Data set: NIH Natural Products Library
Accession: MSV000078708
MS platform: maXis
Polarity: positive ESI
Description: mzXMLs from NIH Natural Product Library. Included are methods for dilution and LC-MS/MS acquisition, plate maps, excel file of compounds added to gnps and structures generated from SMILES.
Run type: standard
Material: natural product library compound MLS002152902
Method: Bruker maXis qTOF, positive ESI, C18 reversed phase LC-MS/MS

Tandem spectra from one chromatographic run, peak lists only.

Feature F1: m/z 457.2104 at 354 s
94.9688; 20
106.9541; 11
127.9064; 9
134.9503; 14
146.9331; 13
148.9511; 12
158.9214; 10
195.0006; 9
200.9153; 14
214.8786; 9
239.0095; 10
241.7888; 41
242.7899; 100
243.7944; 86
244.7959; 19
311.7430; 9
356.7102; 9
453.5259; 10

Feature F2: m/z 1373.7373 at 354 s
471.4875; 98
472.4890; 24
473.4837; 100
474.4846; 27
475.4872; 3

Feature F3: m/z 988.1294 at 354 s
315.1730; 3
471.4861; 100
472.4884; 29
473.4839; 91
474.4857; 21
475.4885; 4
536.7413; 51
537.7465; 21
538.7352; 5

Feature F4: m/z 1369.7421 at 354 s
471.4882; 100
472.4898; 26
473.4828; 86
474.4828; 18

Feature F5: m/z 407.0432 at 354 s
121.9289; 40
124.9098; 32
151.1633; 29
171.1964; 28
212.8425; 40
218.8594; 21
240.7747; 34
241.7887; 39
276.7116; 20
277.7202; 52
280.7268; 20
283.8084; 27
294.7081; 100
296.8760; 33
324.6538; 40
340.8275; 38
368.6992; 30
403.7860; 21

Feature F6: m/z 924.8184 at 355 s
471.7751; 76
472.7767; 29
473.7733; 100
474.7740; 32
475.7810; 4
921.4448; 13
922.4517; 4

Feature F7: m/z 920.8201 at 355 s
471.7760; 100
472.7772; 27
473.7742; 90
474.7724; 13
491.7741; 3
789.5249; 3

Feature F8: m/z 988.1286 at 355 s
471.7747; 100
472.7762; 25
473.7717; 78
474.7743; 25
475.7698; 4
537.0653; 39
538.0699; 19
539.0720; 7
540.0688; 4

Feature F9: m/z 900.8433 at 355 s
320.8093; 22
321.8123; 13
322.8026; 16
338.8059; 26
340.3186; 9
340.7976; 18
341.7973; 11
347.7993; 11
349.7929; 10
350.7774; 18
366.7856; 24
368.7773; 22
386.7709; 10
449.8034; 77
450.8065; 29
451.8032; 100
452.8025; 28
471.7768; 12

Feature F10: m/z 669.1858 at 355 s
154.9715; 48
170.9622; 50
184.0201; 78
234.7811; 56
340.9613; 48
352.7146; 51
367.9991; 54
370.9423; 74
371.9371; 44
406.9684; 49
418.9696; 55
419.9711; 46
462.9631; 45
471.6771; 67
471.7904; 80
473.7681; 100
537.0734; 65
538.0704; 54

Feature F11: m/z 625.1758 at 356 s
141.9715; 55
155.9718; 69
172.9676; 100
173.9749; 59
198.8331; 53
229.9799; 53
231.9514; 73
258.9419; 65
286.9613; 67
330.9581; 56
364.9254; 58
411.1494; 87
520.6390; 55
534.3340; 53
552.9407; 63
553.0015; 54
615.4946; 50
623.0403; 51

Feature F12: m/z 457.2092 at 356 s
122.1020; 34
122.8859; 34
147.0283; 38
157.0030; 37
215.7919; 34
217.9661; 42
241.9345; 36
242.9332; 55
243.9413; 100
285.3132; 34
323.8000; 53
324.8114; 36
326.6935; 41
340.8048; 42
351.7797; 34
351.8221; 58
371.9563; 37
422.8956; 35

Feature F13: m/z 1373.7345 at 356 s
297.8217; 13
321.0469; 13
471.7711; 25
472.7824; 16
473.7809; 100
474.7602; 21
489.7892; 13
537.0582; 13
643.3718; 13
668.7654; 14
798.1512; 15
834.9512; 13
843.4066; 15
850.6043; 15
868.7352; 13
932.5199; 14
967.8823; 13
997.4829; 14

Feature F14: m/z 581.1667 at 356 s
127.0438; 78
144.9642; 61
155.0657; 100
170.9363; 64
171.0579; 71
208.1192; 76
215.0906; 63
247.1062; 60
259.1087; 54
264.1184; 54
271.1487; 51
277.0522; 54
331.1729; 57
342.8508; 56
347.1724; 74
458.7834; 58
495.3489; 56
498.1435; 54

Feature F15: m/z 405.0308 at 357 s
135.0431; 9
185.0584; 9
187.0763; 9
198.1548; 8
199.0748; 8
213.0525; 35
214.0629; 12
275.1011; 9
295.0580; 15
307.0608; 7
308.0604; 11
321.0746; 12
322.1204; 7
331.1004; 24
333.0776; 12
334.0861; 10
349.1049; 100
350.1097; 21

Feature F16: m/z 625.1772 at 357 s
123.1373; 50
133.0856; 57
157.0910; 60
173.0765; 54
195.0656; 53
199.1029; 70
202.0824; 57
287.1505; 69
357.1509; 100
365.1399; 51
371.1685; 61
375.2029; 59
456.8288; 57
475.3080; 67
601.3262; 71
621.4283; 69
622.4091; 63
623.4170; 59

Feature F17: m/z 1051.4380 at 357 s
158.9700; 6
215.9964; 7
279.1166; 7
328.3802; 6
357.1424; 9
358.1719; 9
369.9514; 7
371.1556; 11
387.6879; 8
472.0636; 6
493.5875; 6
537.3224; 9
537.3920; 100
537.5439; 7
538.3954; 55
539.3920; 25
745.0272; 6
813.9805; 6

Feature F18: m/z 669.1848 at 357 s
135.0097; 91
156.0724; 75
208.8866; 77
249.1265; 79
259.1155; 81
343.1457; 72
357.1441; 100
357.6937; 100
371.0700; 65
371.1439; 72
419.1624; 84
449.2292; 75
454.6959; 65
473.0724; 86
486.1518; 65
537.3895; 70
538.4071; 75
666.4670; 68

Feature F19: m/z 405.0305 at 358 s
159.0419; 11
172.0489; 5
187.0747; 7
189.0597; 6
213.0548; 27
214.0573; 5
231.0770; 6
238.9648; 4
242.0824; 7
295.0605; 7
307.1016; 5
320.0590; 4
331.0945; 33
332.0964; 10
333.1109; 6
334.0834; 10
349.1060; 100
350.1098; 18

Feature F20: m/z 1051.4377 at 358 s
128.1116; 5
129.9859; 4
258.7728; 5
281.0451; 5
318.9526; 4
357.1518; 6
358.1718; 4
432.2658; 4
436.1684; 4
456.1484; 4
479.1602; 7
537.3938; 100
538.3947; 30
538.4855; 5
539.3965; 16
619.1530; 4
843.0700; 5
904.8758; 5

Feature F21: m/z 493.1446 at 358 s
112.0533; 78
142.0531; 76
155.0641; 87
159.0377; 85
171.0948; 84
179.0605; 82
199.0917; 80
238.0896; 89
257.0053; 89
260.1224; 80
284.9490; 93
290.1463; 100
358.1379; 96
372.1826; 84
382.2248; 84
395.0703; 78
419.1828; 76
420.1735; 95

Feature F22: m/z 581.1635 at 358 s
112.9928; 100
142.9393; 65
172.9324; 62
193.0969; 98
226.9456; 98
230.1077; 75
253.8499; 70
312.8682; 55
329.1957; 65
347.1649; 67
394.9161; 70
408.2368; 52
411.1332; 52
439.0578; 60
468.0807; 57
475.7246; 85
578.3694; 55
579.4253; 48

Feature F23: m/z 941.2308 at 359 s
168.8788; 48
269.0867; 48
341.8896; 39
357.1456; 39
371.0892; 100
371.1545; 37
372.0828; 34
374.9985; 36
376.7619; 36
427.1553; 65
428.1519; 74
472.0808; 41
484.2009; 41
536.6905; 50
537.3920; 67
600.3406; 39
705.3089; 61
809.9821; 40

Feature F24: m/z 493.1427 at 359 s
121.0984; 83
127.0280; 58
155.0699; 58
161.1277; 69
181.9536; 54
211.0263; 62
314.0239; 66
316.7667; 55
357.0689; 89
360.1599; 56
365.1455; 100
366.1482; 58
369.1365; 100
401.1699; 62
403.1655; 54
405.1581; 97
419.4760; 66
420.1820; 55

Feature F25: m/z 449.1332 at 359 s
101.0634; 5
108.1461; 5
237.1806; 5
239.0263; 7
241.0707; 6
242.0847; 100
243.0834; 20
321.0032; 41
322.0088; 7
322.9992; 7
339.0121; 31
340.0127; 14
341.0093; 36
348.9927; 6
367.0090; 7
368.0052; 8
368.9992; 8
387.1526; 12

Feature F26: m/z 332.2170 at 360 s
117.0633; 41
121.1072; 38
147.9242; 58
233.0911; 41
240.2694; 100
240.8884; 31
241.2129; 17
241.2593; 57
288.0076; 49
317.0501; 36

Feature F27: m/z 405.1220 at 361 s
114.0637; 100
133.0695; 67
141.0468; 75
144.0384; 88
209.1369; 52
242.0855; 44
267.3136; 65
293.1783; 75
295.1444; 75
297.0623; 79
321.0710; 75
323.1428; 33
330.1100; 79
330.1787; 31
349.1110; 63

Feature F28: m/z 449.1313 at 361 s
211.1189; 7
242.0837; 100
243.0898; 10
277.0092; 8
321.0017; 18
321.9987; 11
323.0019; 18
323.9992; 7
331.8480; 7
339.0081; 53
341.0118; 33
349.0036; 15
350.9929; 13
367.0052; 16
369.0031; 12
383.1529; 9
419.1704; 10
447.2908; 8

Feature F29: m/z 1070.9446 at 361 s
129.9859; 27
241.0909; 100
268.0887; 35
270.0867; 30
271.0754; 31
338.1038; 36
355.1499; 26
407.2200; 31
425.0588; 26
433.0193; 25
489.3121; 26
537.0687; 36
553.3738; 42
555.4036; 34
558.0955; 31
615.2370; 25
778.3448; 30
826.9955; 25

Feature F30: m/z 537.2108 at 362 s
120.9890; 64
142.0744; 77
241.0800; 57
270.1226; 100
274.0786; 54
288.9135; 67
335.1918; 70
337.7583; 54
338.2084; 56
361.7401; 62
369.2022; 54
371.1552; 84
437.1913; 77
443.0536; 54
466.1664; 57
513.2887; 64
534.3828; 62
535.3172; 61

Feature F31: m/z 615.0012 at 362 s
237.9935; 6
241.0859; 13
269.0683; 5
291.0632; 19
309.0719; 41
310.0800; 10
334.1060; 10
365.1283; 7
378.0916; 23
380.0931; 14
425.1097; 6
426.0978; 100
427.1015; 20
428.0923; 17
548.9410; 6
573.1625; 64
574.1663; 25
575.1628; 6

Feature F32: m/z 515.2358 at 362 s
104.9985; 26
107.9620; 31
115.0208; 78
119.0158; 23
133.0259; 23
135.0305; 36
143.0155; 100
144.0198; 90
161.0292; 33
175.0273; 26
181.0603; 38
187.0957; 31
203.7778; 24
242.9067; 24
371.1592; 27
425.0915; 27
469.0542; 35
474.0590; 24

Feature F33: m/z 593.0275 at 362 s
120.0810; 10
166.0829; 8
184.1266; 3
208.1339; 5
213.0915; 3
214.0939; 4
241.0853; 100
242.0885; 25
269.0808; 41
270.0790; 6
338.1038; 5

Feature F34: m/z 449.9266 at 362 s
242.0819; 100
243.0848; 17
291.0266; 6
321.0020; 10
322.9986; 29
324.0005; 10
324.1129; 6
331.3985; 6
339.0197; 47
340.0207; 9
341.0066; 14
341.0583; 6
342.0179; 6
349.0019; 10
351.0173; 7
359.2574; 7
369.0014; 16
401.1690; 8

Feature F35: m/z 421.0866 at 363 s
141.0869; 40
146.9829; 100
150.9263; 33
203.0369; 29
203.1447; 38
206.0513; 37
208.0990; 46
221.0563; 55
222.0639; 53
231.0082; 37
242.0080; 32
252.0329; 52
265.0696; 37
280.7448; 28
285.0464; 56
314.1932; 30
321.1435; 97
322.1492; 37

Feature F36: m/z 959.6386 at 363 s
209.1771; 27
233.1427; 33
295.1854; 27
357.1254; 31
371.1657; 64
407.8788; 27
408.0798; 31
427.0904; 28
448.2443; 75
497.1354; 27
536.1381; 29
537.4023; 30
574.2197; 36
607.1428; 44
615.2068; 100
616.2173; 78
722.7062; 27
757.0316; 27

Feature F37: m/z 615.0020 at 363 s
158.0275; 7
241.0850; 17
242.0907; 8
290.0793; 7
291.0615; 22
308.0835; 8
309.0733; 65
310.0787; 10
334.1045; 9
378.0923; 22
380.0928; 14
408.0886; 7
426.0967; 100
427.1007; 27
428.1002; 14
525.1568; 8
573.1649; 48
574.1688; 15

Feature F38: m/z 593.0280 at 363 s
120.0816; 5
166.0862; 8
213.0892; 6
241.0857; 100
242.0892; 19
269.0793; 30
270.0824; 6

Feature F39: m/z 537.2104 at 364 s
182.1040; 69
199.0888; 73
213.1131; 50
246.0966; 54
271.1736; 77
289.1809; 79
338.7577; 65
339.8245; 58
350.3278; 62
351.6813; 48
369.1975; 88
369.3428; 67
371.1703; 88
392.1719; 67
408.8803; 100
495.3443; 50
505.9204; 48
524.7784; 69

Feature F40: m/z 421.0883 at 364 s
141.0916; 23
146.9790; 59
158.9699; 17
203.0454; 30
220.9650; 23
221.0531; 52
296.2909; 15
303.0506; 18
321.1367; 100
322.1488; 20
327.1838; 15
342.3092; 26
365.1588; 14
377.1057; 16
377.2062; 19
397.1657; 7
414.9393; 13
419.1621; 15

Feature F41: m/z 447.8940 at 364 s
121.0678; 14
199.2096; 11
240.9904; 10
242.0359; 10
242.0838; 100
243.0857; 29
279.0766; 11
321.0038; 27
322.0045; 16
322.9937; 14
324.0111; 11
339.0127; 97
340.0190; 20
341.0139; 16
348.0170; 12
348.9982; 18
417.1233; 12
420.2020; 10

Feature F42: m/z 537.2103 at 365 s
129.0776; 70
132.9915; 61
163.0155; 100
171.0662; 72
185.0109; 69
186.0818; 91
189.0200; 70
243.0774; 66
253.0135; 64
256.1255; 55
341.1908; 84
341.3857; 94
353.2770; 69
365.1437; 64
371.1618; 64
454.9123; 72
468.5244; 80
507.2511; 59

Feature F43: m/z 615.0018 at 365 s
98.0549; 14
135.0051; 17
194.9127; 15
240.9531; 14
289.0728; 14
291.0632; 22
309.0724; 90
310.0652; 14
315.1960; 18
317.0893; 15
366.2436; 14
411.1413; 18
426.0997; 100
427.1027; 21
428.0999; 39
445.1845; 14
573.1638; 67
574.1673; 31

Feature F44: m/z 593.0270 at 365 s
98.8903; 8
103.0559; 9
111.1513; 9
120.0829; 23
140.9593; 8
144.0862; 9
157.1235; 8
161.0268; 8
166.0846; 15
183.9863; 8
208.1393; 10
241.0862; 100
242.0886; 28
269.0800; 44
271.0826; 8
371.1578; 8
537.1148; 8
591.4089; 35

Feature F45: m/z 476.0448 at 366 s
153.1227; 18
170.0655; 15
175.1140; 17
241.0836; 100
242.0889; 14
258.0594; 23
269.0835; 19
324.1167; 15
327.8430; 16
351.1208; 22
356.0281; 18
369.1490; 21
371.1616; 19
387.1512; 30
388.1818; 19
406.1605; 20
411.1696; 16
473.2925; 20

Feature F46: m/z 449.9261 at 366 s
240.9780; 13
242.0833; 100
243.0862; 39
321.0037; 20
322.0065; 22
323.0052; 33
323.0449; 22
339.0111; 42
340.0105; 17
341.0089; 18
345.3352; 14
348.9870; 14
350.0070; 14
350.9753; 14
369.0062; 18
371.1580; 13
406.1602; 14
420.1652; 18

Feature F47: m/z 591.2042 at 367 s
102.0522; 85
134.0931; 87
209.1367; 64
241.0845; 79
242.0928; 83
244.2610; 58
269.0854; 55
282.1404; 60
287.1671; 87
365.1389; 55
368.8265; 87
371.1465; 98
373.1583; 70
377.1366; 60
538.1482; 57
587.5546; 100
588.5295; 91
589.2975; 74

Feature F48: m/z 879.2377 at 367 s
271.7441; 7
347.7806; 7
353.2730; 7
365.1348; 100
366.1375; 16
367.1362; 14
371.1541; 6
372.1555; 6
403.1735; 6
405.1100; 8
415.2311; 7
419.1826; 7
470.7583; 6
537.3950; 23
538.4030; 15
705.3318; 7
714.7346; 7
715.1124; 6

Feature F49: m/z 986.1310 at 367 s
301.8702; 16
302.9985; 17
335.2245; 14
371.1714; 14
380.3320; 22
431.9098; 16
454.9035; 15
471.1211; 16
472.0656; 100
473.0672; 30
474.0605; 74
475.0605; 37
475.1168; 25
537.3861; 70
538.4036; 34
542.5433; 13
568.1549; 15
903.9895; 18

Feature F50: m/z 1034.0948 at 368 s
118.0257; 14
150.0158; 11
226.9487; 11
325.6809; 13
371.1628; 19
386.1768; 10
439.1540; 11
439.4293; 12
456.1529; 10
518.0516; 100
519.0565; 29
520.0472; 92
521.0544; 50
521.1786; 11
522.0591; 15
537.3887; 18
538.3964; 10
607.0845; 10

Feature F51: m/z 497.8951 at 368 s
114.0850; 16
182.8947; 17
209.9725; 16
255.0950; 16
257.1044; 17
261.0639; 19
287.0663; 17
288.0719; 100
290.0719; 29
310.0129; 17
366.9892; 54
367.0403; 16
368.9821; 39
370.0023; 16
385.0031; 66
386.9967; 23
412.7816; 16
419.2100; 18

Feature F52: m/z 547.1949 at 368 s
117.9631; 92
145.0626; 65
241.0864; 88
261.1572; 56
278.9106; 96
283.9455; 67
290.8826; 85
315.1043; 87
317.1284; 85
341.0182; 75
345.1174; 100
345.3171; 81
371.1699; 75
374.7752; 65
379.0642; 79
417.2009; 73
460.8279; 92
520.9561; 73

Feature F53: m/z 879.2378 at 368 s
226.9456; 17
243.1055; 17
265.9553; 12
365.1349; 100
366.1303; 19
366.1676; 13
367.1274; 14
371.2235; 15
372.1800; 14
403.1180; 12
535.3223; 14
537.3852; 26
538.3956; 24
539.4100; 15
608.0313; 15
625.1254; 12
627.1822; 12
719.3618; 14

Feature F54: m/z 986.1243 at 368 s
158.0204; 15
281.9335; 15
371.1605; 24
389.1668; 15
407.7345; 15
434.2836; 15
471.6963; 17
472.0587; 100
473.0664; 30
473.6998; 18
473.9641; 14
474.0612; 76
477.3324; 18
500.1491; 16
537.3906; 61
538.4053; 42
539.3961; 21
857.2940; 16

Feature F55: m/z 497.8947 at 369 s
266.7054; 6
266.9264; 6
273.0483; 11
288.0712; 100
289.0722; 16
366.9902; 29
368.9902; 16
369.9932; 8
384.9988; 24
385.9978; 10
386.9948; 27
387.9971; 5
394.9834; 7
396.9843; 12
397.9911; 6
412.9910; 9
414.9943; 6
496.0670; 8

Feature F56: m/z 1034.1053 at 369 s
129.9904; 5
142.9488; 5
173.9966; 5
296.7844; 5
301.2271; 6
306.1037; 5
339.1057; 5
473.4915; 6
518.0513; 68
518.6278; 5
519.0529; 34
520.0476; 100
521.0468; 39
522.0413; 14
537.3908; 66
538.3995; 23
560.4156; 5
719.3339; 7

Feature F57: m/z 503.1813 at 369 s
240.9626; 75
275.0423; 72
290.0750; 100
291.0648; 75
331.0544; 70
341.2237; 63
367.0857; 70
370.9792; 93
371.1822; 63
384.1532; 61
417.0054; 98
419.0034; 86
419.4597; 75
434.2126; 82
435.1371; 72
463.1246; 68
471.1082; 74
492.1292; 61

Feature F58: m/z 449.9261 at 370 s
131.0887; 33
156.0202; 30
158.9599; 33
160.8348; 30
242.0873; 77
242.1588; 34
243.0277; 33
243.0872; 52
288.0076; 32
321.0009; 100
322.9950; 76
339.0061; 67
341.0126; 82
368.0135; 33
369.0024; 36
383.0305; 41
385.1627; 35
419.1746; 45

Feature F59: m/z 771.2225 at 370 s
171.0531; 92
175.1273; 96
198.8614; 67
213.1044; 67
273.1404; 69
297.1857; 63
307.8926; 75
327.8537; 82
371.1559; 100
411.3510; 90
412.1143; 69
419.1663; 63
507.2553; 75
519.0539; 71
523.2886; 63
537.4076; 69
581.9526; 63
769.3863; 75

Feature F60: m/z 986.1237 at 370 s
264.9275; 21
417.9611; 18
472.0593; 100
473.0630; 25
474.0573; 65
475.0575; 28
476.0761; 26
485.2042; 20
487.0823; 15
487.1175; 16
525.1705; 16
537.4000; 41
538.3954; 21
540.0522; 20
641.0642; 16
643.0108; 16
733.3712; 15
948.0352; 15
